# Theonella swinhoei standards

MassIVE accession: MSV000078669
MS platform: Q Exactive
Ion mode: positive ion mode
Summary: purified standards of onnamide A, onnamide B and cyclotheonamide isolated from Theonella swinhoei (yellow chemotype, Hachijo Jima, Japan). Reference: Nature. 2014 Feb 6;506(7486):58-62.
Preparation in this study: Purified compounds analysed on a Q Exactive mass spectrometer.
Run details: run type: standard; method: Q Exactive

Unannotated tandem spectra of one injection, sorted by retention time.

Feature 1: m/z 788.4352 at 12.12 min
181.0854 [999]
736.4078 [163]
509.2948 [127]
135.0801 [111]
182.0888 [102]
491.2848 [98]
175.1187 [97]
198.1121 [92]
153.0907 [88]
737.4125 [76]
508.3078 [70]
706.3969 [70]
582.3123 [67]
180.1012 [64]
163.0751 [63]
215.1130 [62]
459.2564 [60]
125.0962 [58]
776.4033 [50]
531.2816 [48]
520.2866 [47]
609.8396 [45]
158.0924 [30]
519.7894 [29]
510.2982 [28]
532.2791 [28]
633.8452 [27]
112.0871 [26]

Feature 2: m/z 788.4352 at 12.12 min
181.0856 [999]
736.4092 [162]
182.0891 [142]
135.0802 [123]
198.1120 [108]
175.1188 [105]
491.2861 [103]
582.3134 [93]
153.0907 [92]
215.1130 [85]
508.3116 [83]
163.0750 [79]
509.3008 [75]
737.4155 [72]
706.3969 [68]
125.0960 [62]
549.2886 [60]
180.1018 [56]
531.2796 [55]
634.3446 [54]
633.8501 [50]
642.8444 [49]
158.0920 [34]
776.4076 [34]
459.2600 [34]
513.2700 [32]
603.8325 [31]
634.8531 [30]

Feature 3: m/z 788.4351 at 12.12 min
181.0854 [999]
736.4102 [185]
135.0800 [116]
182.0890 [109]
175.1187 [98]
509.2975 [97]
198.1118 [97]
706.4023 [78]
491.2848 [77]
125.0962 [73]
153.0906 [72]
737.4094 [72]
180.1016 [71]
163.0751 [64]
633.8466 [63]
582.3121 [60]
215.1128 [58]
520.2907 [39]
459.2594 [32]
504.7820 [32]
550.2982 [32]
508.3119 [31]
513.2690 [29]
495.7667 [29]
504.2805 [28]
776.4089 [27]
112.0872 [26]
495.2698 [26]

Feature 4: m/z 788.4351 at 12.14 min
181.0854 [999]
736.4105 [159]
175.1185 [134]
135.0799 [121]
182.0890 [108]
509.2966 [97]
198.1121 [77]
491.2839 [75]
163.0749 [74]
737.4152 [73]
153.0904 [67]
706.3964 [67]
125.0961 [63]
504.2777 [62]
215.1129 [59]
549.2914 [57]
776.4100 [56]
582.3120 [56]
520.2881 [51]
180.1016 [50]
184.0732 [47]
158.0917 [46]
459.2581 [44]
624.8376 [29]
508.3110 [28]
511.2738 [28]
633.8492 [26]
531.2789 [26]

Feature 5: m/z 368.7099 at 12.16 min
367.2081 [999]
181.0855 [970]
135.0803 [186]
349.1978 [130]
175.1184 [113]
198.1125 [108]
182.0888 [106]
153.0906 [98]
125.0957 [89]
107.0856 [48]
158.0921 [40]
124.0867 [37]
342.9846 [27]
163.0761 [25]
70.0657 [22]
76.9597 [19]
52.9984 [18]

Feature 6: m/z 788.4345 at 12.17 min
181.0854 [999]
736.4081 [129]
135.0802 [113]
182.0887 [102]
175.1187 [100]
198.1120 [87]
491.2844 [70]
153.0907 [63]
459.2588 [63]
737.4109 [62]
163.0750 [61]
215.1132 [60]
509.2941 [58]
180.1016 [57]
706.3995 [50]
582.3130 [49]
125.0961 [48]
184.0726 [46]
643.3553 [46]
633.8404 [45]
504.2802 [44]
618.8414 [43]
549.2900 [43]
505.7827 [42]
508.3087 [28]
158.0921 [28]
643.8604 [27]
521.2935 [27]

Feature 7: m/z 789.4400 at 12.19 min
181.0854 [999]
182.0888 [121]
198.1119 [111]
135.0803 [104]
736.4113 [101]
153.0904 [84]
509.2981 [82]
175.1187 [73]
643.8596 [64]
125.0961 [61]
163.0747 [57]
505.2810 [57]
491.2866 [57]
582.3188 [53]
180.1017 [52]
778.4189 [51]
634.8508 [48]
644.3599 [48]
521.2939 [47]
619.3420 [45]
619.8447 [44]
530.3011 [41]
603.8330 [40]
706.3972 [39]
635.3509 [39]
533.2956 [39]
508.3086 [39]
112.0874 [39]

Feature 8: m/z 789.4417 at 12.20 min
181.0855 [999]
182.0888 [144]
736.4100 [116]
135.0804 [105]
198.1123 [98]
153.0904 [80]
505.2818 [75]
125.0963 [68]
643.8596 [67]
530.2999 [67]
175.1185 [63]
778.4245 [63]
509.2956 [62]
163.0749 [57]
603.8339 [57]
180.1017 [52]
491.2854 [51]
779.4235 [51]
582.3195 [51]
748.4091 [49]
737.4176 [46]
706.4025 [45]
489.2698 [44]
459.2567 [44]
137.0961 [42]
604.3354 [41]
552.3094 [41]
619.8461 [39]

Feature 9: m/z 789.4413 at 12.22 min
181.0854 [999]
182.0887 [135]
135.0804 [103]
153.0904 [99]
736.4141 [97]
198.1120 [81]
180.1015 [72]
163.0750 [70]
644.3602 [66]
778.4246 [65]
505.2855 [65]
619.8436 [65]
509.2945 [58]
175.1187 [57]
496.2816 [55]
125.0962 [53]
634.8466 [52]
533.2910 [50]
582.3085 [49]
491.2889 [45]
521.2972 [44]
504.7864 [30]
635.8517 [30]
618.8400 [30]
508.3093 [29]
737.4113 [29]
706.4014 [29]
530.3035 [28]

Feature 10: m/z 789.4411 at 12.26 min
181.0854 [999]
135.0804 [123]
182.0891 [117]
736.4058 [102]
198.1118 [98]
175.1190 [62]
125.0962 [62]
509.2956 [56]
530.2987 [55]
737.4194 [54]
582.3139 [54]
153.0906 [32]
491.2860 [30]
504.2826 [29]
551.2960 [28]
215.1134 [28]
706.3983 [27]
628.8513 [26]
459.2510 [25]
604.3390 [25]
634.3517 [25]
492.2874 [24]
643.8580 [24]
617.8282 [24]
496.2795 [24]
757.4177 [24]
488.2690 [23]
495.2747 [22]

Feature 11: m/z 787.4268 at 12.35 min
181.0854 [999]
736.4106 [209]
547.2753 [138]
774.3919 [132]
509.2973 [125]
135.0802 [121]
182.0887 [111]
215.1135 [106]
582.3100 [105]
529.2635 [104]
198.1121 [101]
491.2869 [99]
706.4020 [98]
737.4109 [90]
508.3115 [85]
641.8433 [82]
175.1182 [76]
180.1014 [73]
775.3915 [70]
153.0906 [67]
125.0961 [64]
519.2816 [62]
163.0749 [60]
642.3491 [60]
546.2903 [57]
519.7814 [56]
776.4025 [56]
459.2593 [54]

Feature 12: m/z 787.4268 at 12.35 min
181.0854 [999]
736.4113 [271]
774.3892 [175]
509.2971 [136]
135.0801 [128]
547.2780 [122]
182.0890 [119]
529.2649 [119]
582.3107 [109]
215.1132 [107]
737.4159 [101]
508.3113 [101]
175.1185 [100]
491.2835 [98]
198.1124 [95]
706.4025 [93]
163.0746 [91]
180.1011 [88]
620.2904 [81]
153.0908 [80]
459.2565 [77]
641.8374 [71]
125.0961 [67]
775.3909 [67]
503.2664 [65]
707.4024 [65]
617.8278 [64]
546.2924 [64]

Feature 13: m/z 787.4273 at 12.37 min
181.0854 [999]
736.4113 [234]
215.1134 [140]
706.3986 [134]
509.2930 [127]
547.2774 [126]
175.1189 [118]
774.3879 [117]
182.0889 [107]
135.0803 [105]
737.4152 [104]
529.2649 [101]
491.2820 [94]
582.3115 [93]
198.1117 [81]
153.0903 [71]
519.2816 [71]
641.8410 [70]
508.3093 [69]
459.2571 [68]
642.3418 [68]
503.2675 [67]
617.8283 [65]
775.3949 [44]
548.2789 [43]
707.4005 [40]
158.0917 [40]
163.0748 [40]

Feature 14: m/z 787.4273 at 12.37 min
181.0855 [999]
736.4081 [189]
774.3896 [147]
215.1131 [138]
175.1189 [125]
509.2997 [123]
182.0888 [120]
775.3958 [116]
519.2761 [116]
706.3989 [114]
529.2668 [106]
547.2780 [100]
135.0805 [98]
582.3137 [95]
163.0751 [93]
125.0962 [90]
737.4088 [89]
491.2843 [88]
508.3113 [87]
153.0907 [80]
459.2560 [78]
198.1125 [76]
494.2631 [51]
158.0922 [46]
504.2749 [44]
546.2946 [44]
602.3176 [42]
642.3490 [42]

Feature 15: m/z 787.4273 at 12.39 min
181.0855 [999]
736.4088 [197]
509.2953 [160]
774.3881 [136]
182.0886 [123]
135.0804 [115]
547.2744 [109]
529.2650 [107]
198.1120 [106]
737.4141 [100]
706.4043 [99]
215.1132 [96]
175.1188 [96]
180.1014 [95]
688.3925 [91]
459.2556 [55]
582.3104 [52]
775.3904 [49]
163.0753 [47]
707.3977 [47]
530.2713 [47]
548.2786 [46]
153.0909 [46]
491.2822 [46]
620.2915 [44]
503.7762 [43]
546.2880 [43]
744.3753 [43]

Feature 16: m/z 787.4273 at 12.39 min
181.0856 [999]
736.4104 [227]
737.4155 [154]
509.2944 [138]
547.2778 [128]
774.3910 [117]
182.0891 [116]
215.1130 [115]
135.0805 [102]
175.1186 [99]
491.2830 [93]
706.4006 [93]
582.3097 [93]
153.0909 [92]
198.1122 [89]
163.0751 [85]
519.2818 [56]
620.2910 [51]
180.1014 [49]
546.2903 [49]
642.3456 [45]
487.2549 [45]
529.2623 [44]
744.3816 [43]
125.0959 [43]
510.2958 [42]
459.2554 [42]
775.3886 [40]

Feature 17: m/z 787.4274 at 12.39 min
181.0856 [999]
736.4104 [242]
774.3904 [179]
509.2993 [158]
182.0887 [153]
175.1187 [150]
135.0803 [149]
215.1137 [146]
737.4154 [131]
547.2777 [130]
641.8411 [126]
491.2833 [121]
706.4039 [118]
775.3906 [103]
198.1125 [64]
528.2891 [61]
519.2782 [60]
620.2902 [59]
529.2645 [59]
642.3417 [56]
459.2587 [54]
582.3129 [51]
508.3119 [51]
626.8346 [49]
494.2666 [48]
592.8172 [44]
153.0911 [41]
617.8280 [41]

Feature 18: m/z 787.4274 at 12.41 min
181.0855 [999]
736.4099 [259]
774.3878 [142]
706.4000 [135]
582.3124 [133]
135.0801 [112]
547.2774 [108]
620.2935 [106]
491.2838 [100]
182.0887 [68]
529.2681 [67]
459.2597 [65]
632.8390 [63]
215.1139 [63]
163.0746 [60]
509.3006 [60]
198.1120 [54]
503.2670 [52]
508.3091 [52]
642.3444 [50]
180.1014 [47]
504.2751 [47]
175.1185 [44]
125.0963 [42]
158.0919 [39]
478.2480 [38]
602.3148 [38]
562.2899 [38]

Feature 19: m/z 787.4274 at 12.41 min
181.0854 [999]
736.4136 [229]
215.1134 [156]
491.2882 [148]
182.0889 [133]
547.2776 [130]
774.3902 [129]
509.3047 [113]
135.0805 [84]
706.4029 [76]
737.4108 [74]
641.8405 [71]
180.1017 [66]
163.0748 [64]
198.1110 [63]
503.2671 [62]
158.0927 [61]
582.3111 [60]
175.1190 [60]
620.2942 [59]
459.2604 [57]
744.3858 [54]
153.0908 [50]
529.2703 [46]
511.2720 [45]
508.3152 [44]
633.3351 [41]
728.5939 [40]

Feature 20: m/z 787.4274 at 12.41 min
181.0856 [999]
736.4106 [211]
509.3005 [152]
547.2794 [145]
737.4114 [139]
503.2687 [134]
182.0889 [134]
215.1139 [83]
774.3833 [80]
491.2865 [76]
175.1189 [73]
519.2825 [73]
163.0753 [71]
459.2562 [71]
641.8430 [68]
198.1128 [65]
153.0906 [57]
620.2867 [55]
529.2628 [53]
727.3732 [51]
642.3465 [49]
135.0807 [49]
180.1018 [49]
503.7659 [49]
582.3125 [47]
775.3937 [47]
548.2800 [47]
510.2969 [46]

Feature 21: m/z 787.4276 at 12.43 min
181.0854 [999]
736.4155 [228]
774.3903 [154]
509.2972 [145]
491.2834 [144]
737.4144 [140]
529.2634 [126]
547.2758 [121]
706.3983 [116]
215.1128 [109]
135.0803 [107]
198.1122 [105]
459.2576 [60]
582.3104 [58]
182.0891 [54]
519.2777 [54]
775.3895 [53]
175.1191 [51]
125.0962 [50]
158.0922 [49]
642.3412 [49]
153.0911 [46]
620.2906 [46]
548.2840 [45]
180.1016 [41]
163.0755 [40]
494.2648 [40]
632.8384 [37]

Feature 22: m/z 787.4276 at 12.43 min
181.0855 [999]
736.4076 [201]
774.3875 [188]
509.2983 [156]
198.1120 [144]
706.3987 [141]
617.8278 [134]
182.0887 [123]
737.4097 [118]
775.3900 [71]
582.3121 [71]
135.0803 [69]
153.0905 [68]
510.7762 [60]
529.2631 [60]
519.2845 [60]
744.3809 [59]
491.2844 [59]
519.7762 [56]
175.1185 [55]
547.2740 [53]
565.2967 [53]
215.1129 [52]
546.2942 [51]
180.1016 [50]
642.3481 [46]
494.7633 [45]
459.2604 [45]

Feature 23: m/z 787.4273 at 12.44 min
181.0854 [999]
736.4077 [226]
547.2832 [163]
582.3105 [157]
737.4160 [154]
529.2675 [83]
135.0805 [80]
459.2622 [76]
215.1130 [74]
163.0754 [68]
744.3833 [67]
182.0887 [66]
548.2841 [63]
774.3939 [59]
509.3025 [59]
175.1180 [58]
184.0730 [57]
508.3068 [57]
776.4050 [57]
706.3987 [51]
198.1117 [48]
581.5826 [47]
125.0964 [46]
634.8651 [45]
563.2980 [44]
460.0430 [43]
153.0904 [42]
504.7694 [41]

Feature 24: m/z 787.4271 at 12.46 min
181.0855 [999]
736.4124 [242]
774.3910 [156]
135.0802 [125]
547.2793 [125]
529.2684 [119]
509.2979 [111]
184.0729 [108]
215.1131 [103]
175.1185 [102]
182.0892 [102]
491.2844 [100]
180.1018 [96]
153.0908 [93]
198.1119 [90]
706.4007 [90]
548.2748 [88]
582.3122 [85]
737.4097 [82]
775.3913 [81]
508.3086 [81]
620.2896 [79]
519.7806 [72]
459.2580 [69]
546.2880 [69]
163.0753 [43]
688.3869 [42]
744.3784 [42]

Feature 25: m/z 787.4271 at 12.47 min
181.0855 [999]
736.4126 [260]
774.3867 [129]
509.2990 [127]
135.0805 [127]
737.4066 [121]
491.2872 [111]
547.2769 [109]
175.1185 [103]
706.4012 [102]
182.0888 [96]
198.1124 [94]
775.3931 [87]
184.0731 [86]
508.3119 [83]
620.2935 [79]
180.1013 [77]
163.0750 [75]
125.0962 [72]
529.2649 [72]
503.2679 [70]
577.2946 [69]
153.0908 [68]
215.1131 [65]
642.3461 [65]
582.3099 [65]
641.8460 [65]
776.3955 [60]

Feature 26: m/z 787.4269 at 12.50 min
181.0855 [999]
736.4157 [227]
184.0730 [173]
529.2654 [150]
774.3896 [144]
135.0805 [115]
508.3100 [112]
175.1188 [102]
509.2958 [99]
163.0750 [99]
180.1018 [94]
182.0897 [92]
503.2730 [89]
459.2570 [58]
641.8434 [57]
491.2855 [57]
547.2795 [55]
564.7963 [51]
198.1118 [49]
125.0962 [48]
519.2862 [46]
503.7664 [46]
601.8110 [44]
582.3145 [43]
215.1136 [43]
510.2827 [41]
737.4109 [38]
494.2616 [36]

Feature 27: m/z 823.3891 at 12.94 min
166.0528 [999]
120.0807 [525]
279.1363 [452]
715.3190 [325]
215.1385 [240]
318.1465 [215]
276.1008 [180]
592.2484 [169]
205.0641 [151]
705.3312 [145]
219.0793 [143]
716.3187 [138]
361.1894 [135]
733.3277 [123]
620.2428 [106]
149.0264 [103]
602.2344 [94]
618.3002 [91]
466.2072 [90]
262.1169 [88]
687.3220 [83]
472.2547 [81]
523.2326 [80]
508.2569 [80]
484.2197 [80]
331.1398 [78]
388.1599 [78]
608.3146 [69]

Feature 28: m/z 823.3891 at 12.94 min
166.0528 [999]
120.0808 [512]
279.1357 [494]
715.3160 [317]
276.1007 [223]
215.1384 [210]
318.1467 [204]
205.0639 [183]
602.2354 [163]
219.0790 [148]
716.3156 [140]
705.3316 [130]
361.1883 [111]
484.2195 [107]
733.3270 [104]
618.3007 [103]
473.1757 [103]
138.0544 [101]
254.1486 [90]
262.1178 [88]
318.1798 [72]
592.2477 [56]
180.1015 [55]
508.2552 [54]
608.3172 [54]
177.1015 [53]
558.2622 [53]
593.2545 [51]

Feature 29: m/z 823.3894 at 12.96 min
166.0529 [999]
279.1360 [529]
120.0808 [497]
715.3164 [319]
215.1379 [260]
276.1002 [223]
205.0637 [202]
705.3337 [176]
592.2464 [161]
361.1889 [140]
716.3213 [135]
149.0264 [132]
318.1479 [85]
219.0796 [78]
484.2206 [78]
618.3011 [72]
733.3234 [68]
167.0562 [64]
254.1491 [61]
262.1176 [59]
620.2473 [59]
568.2485 [57]
364.1624 [54]
608.3164 [53]
138.0549 [53]
245.1644 [52]
687.3189 [51]
205.0971 [49]

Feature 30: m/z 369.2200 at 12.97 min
369.2237 [999]
351.2129 [622]
181.0853 [252]
352.2168 [177]
135.0803 [68]
111.0438 [58]
101.0598 [52]
129.0544 [49]
125.0952 [49]
147.0637 [43]
247.0221 [32]

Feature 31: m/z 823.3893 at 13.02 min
166.0529 [999]
120.0808 [459]
279.1364 [441]
318.1477 [309]
215.1381 [243]
715.3131 [231]
602.2384 [155]
149.0264 [128]
276.1001 [126]
205.0637 [121]
716.3237 [111]
219.0793 [109]
592.2518 [104]
618.3016 [99]
509.2590 [85]
262.1183 [83]
733.3323 [82]
705.3384 [82]
280.1389 [81]
568.2479 [76]
687.3329 [74]
812.6564 [69]
619.2921 [66]
290.1520 [65]
744.9299 [64]
424.1660 [62]
706.3319 [61]
522.3488 [60]

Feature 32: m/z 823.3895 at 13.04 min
166.0531 [999]
279.1366 [512]
120.0808 [494]
715.3243 [358]
215.1395 [293]
318.1472 [245]
592.2493 [170]
716.3160 [168]
205.0633 [157]
618.3083 [133]
705.3307 [83]
733.3340 [83]
364.1644 [79]
508.2580 [78]
276.1010 [76]
138.0547 [75]
466.2072 [72]
149.0266 [72]
484.2179 [63]
608.3135 [61]
423.1697 [61]
254.1490 [61]
177.1017 [60]
619.3057 [59]
319.1437 [59]
603.3012 [58]
574.2339 [57]
361.1901 [56]

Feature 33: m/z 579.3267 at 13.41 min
181.0855 [999]
163.0751 [214]
135.0800 [206]
198.1119 [135]
182.0882 [113]
319.2004 [106]
107.0856 [71]
153.0908 [55]
302.1731 [55]
125.0961 [38]
123.0806 [38]
121.0643 [32]
95.0858 [27]
133.0648 [26]
145.0642 [26]
107.0494 [26]
164.0786 [25]
274.1785 [22]
119.0852 [21]
159.1158 [20]
138.0901 [20]
447.1183 [20]
139.0744 [20]
136.0839 [19]
351.2256 [18]
433.2803 [16]
145.1003 [16]
487.5009 [16]

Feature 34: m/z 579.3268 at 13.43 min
181.0855 [999]
135.0806 [223]
163.0750 [215]
198.1120 [188]
319.2006 [136]
182.0890 [122]
125.0958 [76]
302.1743 [42]
145.0645 [40]
153.0906 [39]
107.0493 [36]
123.0800 [32]
107.0857 [31]
95.0859 [29]
137.0956 [29]
151.0747 [28]
119.0858 [27]
133.0649 [26]
390.3192 [25]
280.2476 [24]
67.0550 [23]
256.1685 [23]
511.2845 [23]
359.9892 [23]
114.9048 [22]
274.1829 [22]
385.2802 [22]
121.0655 [21]

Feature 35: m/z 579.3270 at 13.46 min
181.0855 [999]
163.0748 [212]
135.0802 [189]
198.1116 [143]
145.0644 [93]
319.1997 [89]
182.0887 [85]
153.0907 [79]
107.0855 [72]
125.0959 [46]
121.0645 [39]
95.0858 [37]
119.0855 [37]
302.1725 [36]
284.1629 [36]
123.0800 [32]
133.0648 [29]
93.0703 [29]
147.0795 [28]
107.0492 [27]
137.0957 [26]
351.2295 [26]
182.1527 [25]
242.8833 [24]
259.0489 [22]
450.7078 [21]
291.0002 [21]
91.0545 [20]

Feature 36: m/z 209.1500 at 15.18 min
168.0764 [999]
209.1531 [683]
150.0659 [291]
169.0798 [37]
193.1221 [27]
124.0869 [17]
149.0704 [16]
57.0706 [15]
165.1131 [14]

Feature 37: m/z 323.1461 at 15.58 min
323.1456 [999]
251.1247 [220]
59.0499 [88]
185.8191 [15]
146.8852 [15]
302.0721 [15]
76.9493 [13]

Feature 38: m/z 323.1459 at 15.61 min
323.1456 [999]
251.1244 [283]
252.1268 [35]
59.0499 [25]
215.0699 [20]
92.0454 [20]
104.0937 [18]
195.0827 [18]
53.9707 [14]

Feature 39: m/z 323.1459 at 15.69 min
323.1455 [999]
251.1246 [500]
252.1271 [87]
149.8735 [16]
71.0130 [15]

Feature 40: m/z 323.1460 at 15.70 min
323.1456 [999]
251.1244 [537]
252.1280 [92]
92.0402 [30]
246.0777 [19]
111.9596 [17]
80.9261 [15]

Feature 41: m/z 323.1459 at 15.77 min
323.1452 [999]
251.1246 [630]
252.1265 [118]
284.2939 [48]

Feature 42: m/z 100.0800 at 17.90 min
59.0611 [999]
60.0451 [121]
58.0294 [38]
69.0341 [21]

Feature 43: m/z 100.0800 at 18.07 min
59.0611 [999]
60.0451 [129]
58.0295 [31]
69.0341 [22]

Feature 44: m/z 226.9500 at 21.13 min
90.9771 [999]
125.0709 [254]
207.1852 [154]
124.0870 [149]
59.0611 [48]
225.1954 [47]
208.1888 [34]
84.0447 [29]
167.0802 [15]
126.0743 [11]

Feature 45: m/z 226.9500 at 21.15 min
90.9770 [999]
125.0709 [226]
207.1852 [152]
124.0869 [131]
225.1953 [47]
208.1879 [30]
59.0611 [30]
126.0743 [15]
167.0801 [12]

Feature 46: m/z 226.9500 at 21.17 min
90.9770 [999]
125.0708 [200]
207.1852 [121]
124.0868 [105]
225.1952 [37]
59.0610 [33]
208.1878 [22]
126.0744 [20]
167.0811 [10]
158.9640 [10]

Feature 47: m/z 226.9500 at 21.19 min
90.9770 [999]
125.0709 [141]
207.1851 [120]
124.0870 [81]
225.1951 [30]
208.1884 [26]
59.0610 [15]
126.0745 [10]

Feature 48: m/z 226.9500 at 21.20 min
90.9770 [999]
125.0709 [111]
207.1847 [105]
124.0869 [68]
59.0610 [24]
225.1947 [23]
126.0746 [13]
208.1875 [12]

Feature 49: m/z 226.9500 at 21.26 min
90.9770 [999]
125.0708 [227]
207.1850 [175]
124.0869 [124]
59.0610 [23]
225.1958 [22]
208.1876 [20]
167.0807 [18]
91.9806 [13]
84.0449 [13]
67.0159 [11]
156.1054 [11]
126.0743 [11]
119.9213 [10]

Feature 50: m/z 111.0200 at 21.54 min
87.0044 [999]
96.0097 [202]
97.0099 [173]
88.0046 [153]
89.0024 [114]
109.0761 [83]
98.0076 [34]
86.0066 [26]
77.9993 [21]
72.9376 [21]
70.0658 [15]
90.9479 [14]
65.9467 [13]

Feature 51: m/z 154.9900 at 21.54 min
89.0023 [999]
98.0075 [633]
101.0114 [287]
90.0011 [236]
58.0658 [218]
99.0063 [201]
135.9699 [154]
117.9595 [154]
113.9640 [112]
140.9752 [95]
110.0164 [85]
91.0009 [83]
100.0059 [71]
131.9740 [68]
79.9970 [52]
102.0106 [47]
72.9378 [43]
118.9675 [43]
112.0180 [40]
81.0703 [40]
107.0127 [40]
119.9571 [38]
137.9667 [36]
80.9959 [24]
148.0861 [24]
59.0498 [22]
109.0646 [20]
142.9729 [19]
